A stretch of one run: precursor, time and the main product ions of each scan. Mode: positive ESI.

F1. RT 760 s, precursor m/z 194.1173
110.057:69
118.064:147
125.072:106
135.006:102
135.047:106
150.070:159
152.085:139
155.918:127
176.077:159
194.120:1000

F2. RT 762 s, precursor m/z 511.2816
142.938:1000
143.939:49
144.937:48
188.116:48
191.032:41
256.261:100
307.238:46
324.329:54
469.332:53
508.209:58
508.544:399
509.504:46
509.546:100
511.279:175

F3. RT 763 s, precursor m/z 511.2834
142.938:1000
149.133:50
160.952:69
203.017:50
254.260:80
256.269:62
285.295:48
337.250:43
462.211:59
467.410:52
508.544:538
509.350:50
509.551:55
511.282:201

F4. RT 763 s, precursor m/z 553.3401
142.939:607
144.937:163
249.121:83
282.311:157
283.321:120
355.068:92
497.281:1000
498.279:454
511.285:507
529.298:83
537.004:110
550.658:100
551.351:92
551.408:126

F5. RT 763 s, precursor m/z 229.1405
129.067:53
149.075:53
163.969:53
174.104:41
186.954:56
186.990:51
189.112:107
200.871:41
204.992:34
229.141:1000

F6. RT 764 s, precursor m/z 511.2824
119.086:41
121.104:30
142.939:1000
144.938:43
243.117:43
335.328:34
344.765:34
351.189:47
508.379:43
508.544:257
509.267:34
509.402:81
509.545:112
511.284:105

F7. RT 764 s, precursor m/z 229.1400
132.063:39
141.984:65
161.000:74
181.974:90
184.883:93
186.983:227
189.109:69
204.991:65
211.138:58
229.139:1000

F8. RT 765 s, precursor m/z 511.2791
85.104:40
116.114:44
142.938:1000
151.811:50
256.262:72
285.826:59
419.379:38
469.364:37
508.485:47
508.558:110
508.595:54
509.402:92
509.553:54
511.284:258

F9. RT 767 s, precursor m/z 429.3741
90.982:38
136.090:33
151.080:47
159.046:37
163.112:105
165.091:342
177.087:53
177.127:36
205.124:87
238.761:37
409.774:33
427.212:43
427.309:74
429.374:1000

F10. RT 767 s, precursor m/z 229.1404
104.950:73
105.047:115
119.975:61
141.067:86
149.074:83
152.102:83
189.106:61
213.115:102
229.141:1000

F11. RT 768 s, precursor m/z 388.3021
83.087:131
106.066:1000
157.118:57
233.901:57
252.875:93
285.041:57
288.131:63
329.323:57
386.241:51
386.292:51
388.301:137

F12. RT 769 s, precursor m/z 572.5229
164.921:175
264.274:111
270.283:99
282.282:413
283.284:117
300.294:95
314.271:121
318.204:97
536.500:103
554.512:514
555.517:163
569.423:385
570.524:355
572.516:1000

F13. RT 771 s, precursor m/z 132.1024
86.055:56
86.098:701
87.103:31
88.005:87
89.003:63
90.978:71
91.098:29
97.014:42
100.013:35
110.019:53
120.963:47
121.967:142
132.102:1000

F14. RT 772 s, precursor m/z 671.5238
109.148:29
256.202:30
263.163:76
264.162:33
305.870:32
347.250:32
361.083:34
364.259:94
602.513:48
668.490:82
669.394:32
669.506:323
669.970:55
671.521:1000

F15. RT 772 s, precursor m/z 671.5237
169.106:49
209.151:56
217.192:42
263.160:87
277.214:49
364.262:130
615.500:43
668.496:80
668.570:48
669.329:59
669.434:185
669.502:393
669.985:81
671.525:1000

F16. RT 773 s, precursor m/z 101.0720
91.506:90
98.010:62
101.073:1000

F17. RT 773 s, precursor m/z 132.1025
86.098:1000
92.950:38
98.010:60
101.012:52
106.015:47
109.022:47
112.016:109
120.026:61
121.967:40
132.101:985

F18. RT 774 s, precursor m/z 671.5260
170.156:35
207.144:49
263.163:34
307.259:59
347.258:34
364.257:90
668.492:76
668.542:49
668.657:41
669.406:52
669.436:51
669.509:365
669.968:56
671.520:1000

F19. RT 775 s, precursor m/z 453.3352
186.111:22
187.035:408
188.040:34
205.050:33
216.918:35
235.133:42
279.116:46
426.024:47
429.751:26
435.394:21
436.366:22
451.308:21
451.367:30
453.332:1000

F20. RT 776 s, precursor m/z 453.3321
187.037:470
188.046:19
236.933:17
284.814:20
320.308:21
360.119:26
371.159:17
382.854:19
388.776:13
406.751:13
408.454:20
415.207:14
447.051:27
453.335:1000

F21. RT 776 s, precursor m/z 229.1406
107.086:95
116.956:59
118.971:72
119.976:72
129.972:64
145.948:53
150.072:53
163.965:70
181.897:50
181.972:53
184.890:89
187.094:78
190.103:114
229.139:1000

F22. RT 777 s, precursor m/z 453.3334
187.035:356
188.035:50
189.006:28
205.046:31
264.237:31
295.170:40
309.328:27
313.228:45
366.146:55
372.756:35
386.789:38
451.234:35
453.332:1000

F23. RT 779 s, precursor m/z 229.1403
90.979:56
163.960:46
185.078:64
187.098:46
189.111:51
190.113:87
207.938:115
216.984:43
229.139:1000

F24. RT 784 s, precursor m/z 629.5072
101.072:37
191.143:33
326.102:33
355.067:46
446.321:30
460.405:33
587.275:34
611.512:38
612.500:56
626.371:45
626.476:259
626.566:45
627.497:1000
629.507:829

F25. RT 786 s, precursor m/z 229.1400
115.962:64
129.965:33
148.088:79
168.063:55
172.087:67
182.942:55
184.893:82
186.028:94
189.112:67
190.904:76
197.099:109
229.141:1000

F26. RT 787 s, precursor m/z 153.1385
152.091:73
153.108:129
153.140:1000

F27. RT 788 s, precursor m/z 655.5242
145.061:425
233.222:156
251.234:367
280.262:331
308.255:750
326.272:403
413.300:289
414.303:227
431.333:179
550.476:166
637.508:497
653.451:166
653.512:809
655.522:1000

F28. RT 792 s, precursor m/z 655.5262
106.052:203
123.119:99
251.236:164
252.245:102
280.257:216
308.253:362
327.267:169
346.246:255
395.285:99
637.523:336
638.518:102
652.500:188
653.505:490
655.530:1000

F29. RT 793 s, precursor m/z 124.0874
83.062:23
107.064:15
124.087:1000

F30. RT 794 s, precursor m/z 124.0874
83.062:31
109.028:14
124.086:1000

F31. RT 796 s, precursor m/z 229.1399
122.959:97
130.086:120
181.966:88
189.106:115
229.141:1000

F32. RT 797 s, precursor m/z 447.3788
78.876:87
107.088:104
135.084:98
149.134:101
163.077:139
165.089:527
181.085:137
187.113:85
205.118:101
307.302:85
429.371:336
430.387:93
433.413:98
447.382:1000

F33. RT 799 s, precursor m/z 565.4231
173.092:69
258.157:232
259.164:48
264.268:127
265.262:49
282.279:54
283.266:89
330.251:241
405.370:91
544.510:161
545.509:110
562.444:51
563.452:64
565.421:1000

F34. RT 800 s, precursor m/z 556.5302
264.268:1000
265.273:281
266.279:127
272.252:122
282.277:335
283.281:163
300.288:242
318.309:111
518.495:143
536.505:547
537.500:122
538.512:301
539.519:122
556.534:892

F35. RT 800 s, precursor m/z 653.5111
237.208:51
264.848:52
305.260:52
331.251:47
346.248:108
355.270:44
370.265:44
609.508:45
636.531:45
650.504:89
650.563:56
651.410:45
651.506:381
653.512:1000

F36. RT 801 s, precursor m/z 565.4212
173.091:61
258.159:120
264.273:47
265.253:63
282.281:42
283.270:46
330.253:98
331.256:57
405.372:110
529.494:32
544.514:90
562.404:31
563.442:30
565.422:1000

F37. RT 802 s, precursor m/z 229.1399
115.967:92
141.987:105
145.956:62
148.088:89
163.964:155
184.891:125
188.976:99
190.092:79
229.140:1000

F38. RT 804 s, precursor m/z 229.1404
86.101:43
141.982:43
150.058:29
162.121:48
184.082:39
190.900:56
213.105:47
229.143:1000

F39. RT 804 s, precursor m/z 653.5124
149.093:27
177.136:21
201.157:23
317.199:21
330.248:26
346.254:96
347.248:21
453.309:25
565.100:21
625.031:22
637.537:21
650.479:31
651.490:195
653.513:1000

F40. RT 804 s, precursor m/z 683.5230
118.092:38
120.966:40
142.939:41
303.196:37
329.255:37
331.900:39
376.250:67
514.318:38
607.471:52
679.537:38
680.492:135
681.361:43
681.503:209
683.517:1000

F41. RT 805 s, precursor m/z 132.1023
86.098:1000
87.103:76
89.003:53
123.968:47
132.102:863

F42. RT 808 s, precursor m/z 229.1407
104.949:111
128.111:52
134.962:83
137.969:65
142.971:71
142.993:68
161.018:83
182.089:74
184.886:108
211.137:96
229.139:1000

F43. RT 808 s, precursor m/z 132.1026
86.098:925
97.009:45
117.958:91
121.962:41
132.102:1000

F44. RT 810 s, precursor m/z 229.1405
145.948:35
184.884:156
186.979:55
189.116:53
212.123:60
229.140:1000

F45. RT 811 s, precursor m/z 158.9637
90.977:1000
158.965:108

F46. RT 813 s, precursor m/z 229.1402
129.974:77
133.080:53
148.086:137
149.066:77
158.111:66
181.972:66
184.893:95
189.118:98
190.897:92
194.991:50
210.122:61
211.124:50
216.131:55
229.138:1000

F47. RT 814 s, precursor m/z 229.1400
131.061:44
144.059:35
145.956:81
149.075:27
163.967:65
184.864:36
184.887:134
186.980:30
190.870:27
211.947:38
213.126:36
229.141:1000

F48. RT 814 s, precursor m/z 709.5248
101.069:27
123.116:22
132.103:38
185.165:29
243.096:24
323.246:24
399.045:20
444.727:22
445.433:21
541.047:35
641.495:42
642.523:42
706.513:40
709.523:1000

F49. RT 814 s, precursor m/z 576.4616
109.016:41
137.126:46
164.921:135
210.932:46
271.210:46
353.265:44
452.372:67
492.546:41
573.401:92
573.443:41
573.515:124
574.400:68
574.540:43
576.464:1000

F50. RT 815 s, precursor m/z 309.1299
81.074:132
85.067:60
124.088:93
196.900:103
217.198:93
242.842:46
243.010:82
243.211:50
252.014:85
269.122:93
291.252:71
307.241:93
309.129:1000

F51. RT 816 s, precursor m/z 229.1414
97.048:42
118.069:42
121.973:38
145.956:78
149.066:42
162.053:38
184.888:40
186.946:50
186.983:112
187.050:46
187.088:50
188.982:54
213.999:44
229.142:1000

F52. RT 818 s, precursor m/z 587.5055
177.160:64
195.101:77
205.193:68
259.248:48
264.170:45
301.237:56
458.382:48
495.452:48
569.486:86
573.528:53
584.482:69
585.445:193
585.482:190
587.498:1000

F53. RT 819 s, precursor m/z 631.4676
105.072:65
109.102:61
223.065:65
224.065:103
267.130:203
271.178:65
324.201:373
325.198:108
409.936:67
560.459:65
628.499:325
629.447:126
629.513:894
631.465:1000

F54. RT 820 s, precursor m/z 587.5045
101.073:72
115.061:83
146.033:74
185.124:85
188.157:70
259.245:77
287.228:70
303.271:70
467.353:70
523.450:81
584.440:144
585.047:79
585.489:280
587.509:1000

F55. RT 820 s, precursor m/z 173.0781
78.009:193
130.059:103
151.944:136
153.936:53
173.077:1000

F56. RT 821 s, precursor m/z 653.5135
179.106:30
234.162:25
259.203:24
300.280:23
344.230:24
345.241:45
346.249:102
615.527:25
638.614:42
650.202:24
650.439:26
651.499:457
651.585:33
653.512:1000

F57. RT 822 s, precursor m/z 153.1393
118.064:93
133.927:43
153.139:1000

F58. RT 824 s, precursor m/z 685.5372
101.072:51
263.114:31
263.158:62
264.265:71
300.294:42
377.281:38
405.283:38
533.076:32
664.637:45
682.634:79
683.437:39
683.517:228
683.634:36
685.539:1000

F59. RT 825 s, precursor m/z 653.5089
123.042:53
179.104:61
194.127:31
233.150:36
247.163:37
263.159:52
289.169:43
300.291:43
346.242:49
347.255:102
348.270:47
609.421:48
651.499:387
653.516:1000

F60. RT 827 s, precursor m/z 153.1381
108.079:83
153.138:1000

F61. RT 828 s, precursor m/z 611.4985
200.902:34
263.158:65
310.316:31
370.236:52
471.385:32
512.414:28
569.466:30
596.493:33
597.525:29
608.418:121
608.490:33
609.423:53
609.489:411
611.501:1000

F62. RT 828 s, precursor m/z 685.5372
101.073:65
135.114:41
186.079:40
214.059:49
545.425:45
561.499:65
588.466:47
631.446:43
665.606:47
682.555:39
682.597:43
683.507:171
683.631:75
685.542:1000

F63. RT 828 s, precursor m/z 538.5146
101.070:24
174.090:30
252.267:98
264.267:1000
265.270:216
281.306:24
282.227:28
282.279:188
283.281:33
503.489:46
515.348:23
520.508:714
521.445:38
521.512:193

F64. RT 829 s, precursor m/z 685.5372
263.159:34
267.140:31
269.975:32
280.831:44
560.516:40
602.645:36
631.469:44
650.461:29
653.513:31
671.092:27
682.626:31
683.459:39
683.523:205
685.540:1000

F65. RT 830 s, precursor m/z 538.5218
236.236:29
252.268:120
254.281:34
256.255:29
264.268:912
265.273:148
282.277:128
283.280:25
490.503:31
502.496:138
503.513:47
520.512:1000
521.514:408
522.517:34

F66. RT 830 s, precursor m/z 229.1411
119.977:145
147.067:45
159.969:31
163.922:50
163.966:117
168.071:60
182.896:43
187.960:45
229.141:1000

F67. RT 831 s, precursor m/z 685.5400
174.146:29
190.902:35
312.320:29
506.335:28
545.418:33
560.500:60
647.636:39
664.639:42
682.001:29
682.526:35
683.160:32
683.480:70
683.524:193
685.543:1000

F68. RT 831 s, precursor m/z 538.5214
82.078:25
97.106:27
252.267:114
264.268:1000
265.272:193
282.278:148
282.317:65
283.280:31
283.318:45
502.498:52
504.500:43
520.508:446
521.514:179
522.519:44

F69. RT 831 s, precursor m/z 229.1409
124.089:54
146.079:49
158.098:46
170.088:51
176.118:59
182.892:32
184.900:90
189.114:115
227.121:46
229.139:1000

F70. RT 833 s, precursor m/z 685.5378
102.132:27
324.194:18
374.286:18
445.362:27
518.833:18
560.499:36
606.863:17
631.466:31
682.272:18
682.469:22
682.532:33
682.633:30
683.522:81
685.539:1000

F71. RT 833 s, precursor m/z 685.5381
101.065:20
148.007:24
265.259:29
364.355:19
480.103:21
509.421:23
613.724:27
631.465:37
682.633:22
682.653:26
683.392:23
683.526:70
683.645:21
685.540:1000

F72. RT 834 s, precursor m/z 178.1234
91.055:113
119.052:70
121.077:65
149.089:113
153.937:87
154.096:104
178.124:1000

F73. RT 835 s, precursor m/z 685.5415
90.975:24
148.047:36
238.264:25
263.160:24
282.278:53
283.278:28
406.338:26
502.499:28
682.468:31
682.546:43
682.611:26
682.651:28
683.528:138
685.541:1000

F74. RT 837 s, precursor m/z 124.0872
123.092:124
123.964:23
124.043:37
124.088:1000

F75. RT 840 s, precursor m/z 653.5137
179.097:13
194.130:9
233.148:14
236.136:11
247.168:32
248.168:9
275.160:16
289.174:24
346.247:63
348.255:17
504.277:10
615.535:15
651.493:28
653.513:1000

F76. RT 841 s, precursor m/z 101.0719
100.076:125
100.909:32
101.043:83
101.071:1000

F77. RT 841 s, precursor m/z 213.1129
130.088:105
159.095:101
173.091:113
195.097:194
213.113:1000

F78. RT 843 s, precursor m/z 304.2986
80.946:76
90.978:70
134.017:64
142.937:76
158.961:89
161.129:64
162.040:115
164.066:67
212.236:150
220.138:96
284.290:111
285.291:86
302.305:134
304.298:1000

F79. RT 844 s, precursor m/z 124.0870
106.032:12
124.087:1000

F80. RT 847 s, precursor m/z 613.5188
147.122:45
188.047:39
199.016:40
216.846:48
465.186:37
533.508:60
606.137:47
606.921:50
610.489:177
610.532:99
611.291:43
611.407:65
611.500:1000
613.513:974

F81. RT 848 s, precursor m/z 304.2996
80.951:68
90.980:132
101.068:59
168.038:91
190.904:123
212.241:370
278.332:142
283.057:55
302.301:173
304.304:1000

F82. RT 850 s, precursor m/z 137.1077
111.092:109
137.108:1000

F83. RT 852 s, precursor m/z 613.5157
159.041:20
223.131:20
263.161:20
285.211:24
339.202:31
471.409:35
476.191:27
551.508:24
610.498:46
610.553:22
611.500:529
611.590:40
611.902:26
613.514:1000

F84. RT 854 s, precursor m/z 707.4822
88.073:40
90.979:52
184.074:93
635.543:38
639.349:36
639.494:1000
640.500:319
641.512:81
642.511:53
661.491:36
703.564:36
704.459:55
705.538:95
707.472:72

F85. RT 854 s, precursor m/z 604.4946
89.063:138
128.070:117
130.157:90
235.113:86
263.238:76
309.271:90
311.287:107
353.776:97
381.285:79
451.301:103
601.468:176
601.515:100
601.563:138
604.489:1000

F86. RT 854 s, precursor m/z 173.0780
125.984:77
130.061:96
131.071:55
145.084:94
157.075:69
173.075:1000

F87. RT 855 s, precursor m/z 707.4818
184.071:42
205.093:34
326.214:33
639.496:1000
640.501:321
641.501:88
642.507:45
643.520:60
649.392:35
705.017:40
705.441:48
705.489:119
705.547:76
707.486:59

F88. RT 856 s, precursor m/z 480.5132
82.919:31
106.970:41
133.981:28
228.230:81
244.782:39
253.128:30
256.261:115
368.394:29
420.829:45
437.283:35
474.847:37
478.220:36
478.270:37
480.510:1000

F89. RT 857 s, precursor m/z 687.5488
99.034:39
223.125:32
334.106:38
546.418:34
617.497:76
618.511:58
620.425:39
633.482:39
684.499:66
684.563:75
684.868:60
685.529:264
685.638:41
687.550:1000

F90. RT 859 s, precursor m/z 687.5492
101.068:45
223.134:45
353.882:41
452.863:42
567.444:40
617.509:322
618.515:104
633.426:40
634.513:51
684.496:60
684.840:71
685.438:86
685.544:318
687.555:1000

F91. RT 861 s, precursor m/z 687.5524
158.963:32
263.157:31
263.193:33
459.386:38
588.499:31
616.400:34
617.510:436
618.515:120
619.491:42
684.065:38
684.490:85
684.548:48
685.536:182
687.548:1000

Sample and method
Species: Mus musculus
Mass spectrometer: maXis
Extract: ethanol-water (9:1)
Antibiotics: none
Genotype: Iga knockout
Method: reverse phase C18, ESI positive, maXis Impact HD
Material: feces
Strain: C57Bl/6
Treatment: high-fat diet
Health: Colon, NASH, obese, no IgA
Time: 11 months
Title: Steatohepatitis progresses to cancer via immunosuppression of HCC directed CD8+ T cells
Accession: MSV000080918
